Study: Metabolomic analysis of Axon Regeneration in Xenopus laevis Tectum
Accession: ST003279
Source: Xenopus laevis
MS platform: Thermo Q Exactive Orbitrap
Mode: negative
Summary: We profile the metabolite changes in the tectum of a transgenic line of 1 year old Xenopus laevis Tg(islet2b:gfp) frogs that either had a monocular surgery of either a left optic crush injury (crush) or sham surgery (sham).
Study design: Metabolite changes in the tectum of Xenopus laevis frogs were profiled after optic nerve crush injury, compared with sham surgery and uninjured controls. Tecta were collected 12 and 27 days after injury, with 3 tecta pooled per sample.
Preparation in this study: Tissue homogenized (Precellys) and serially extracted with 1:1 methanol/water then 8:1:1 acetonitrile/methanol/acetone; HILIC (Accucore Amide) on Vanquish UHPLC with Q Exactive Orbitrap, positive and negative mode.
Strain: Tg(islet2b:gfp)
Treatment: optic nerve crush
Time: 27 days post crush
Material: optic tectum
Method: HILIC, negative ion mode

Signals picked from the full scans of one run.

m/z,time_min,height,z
379.2089,1.44,1.8e4,-
145.9489,1.44,1.8e4,-
339.2333,1.44,1.7e4,-
137.0348,1.44,1.7e4,-
297.1534,1.44,1.7e4,-
293.1764,1.44,1.6e4,-
117.0197,1.44,1.6e4,-
158.0716,1.44,1.5e4,-
316.9482,1.44,1.5e4,-
231.9435,1.44,1.5e4,-
339.2003,1.44,1.5e4,-
304.1419,1.44,1.5e4,-
115.0197,1.44,1.4e4,-
121.0034,1.44,1.4e4,-
439.6847,1.44,1.4e4,-
131.0354,1.44,1.4e4,-
441.6819,1.44,1.3e4,-
88.0028,1.44,1.3e4,-
186.8638,1.44,1.3e4,-
71.5204,1.44,1.3e4,-
256.0498,1.44,1.3e4,-
105.0182,1.44,1.2e4,-
245.7526,1.44,1.2e4,-
188.9327,1.44,9.7e3,-
215.8839,1.44,9.7e3,-
318.0875,1.44,9.6e3,-
191.8619,1.44,9.2e3,-
309.1018,1.44,8.9e3,-
596.3293,1.44,8.1e3,-
144.9227,1.44,8.1e3,-
89.0232,1.44,7.7e3,-
636.3699,1.44,7.6e3,-
214.8732,1.44,7.3e3,-
512.2957,1.44,7.3e3,-
194.9883,1.46,2.6e4,-
116.0206,1.46,1.1e4,-
222.0802,1.46,1.1e4,-
259.0013,1.46,9.6e3,-
368.0845,1.46,9.2e3,-
87.7214,1.46,7.8e3,-
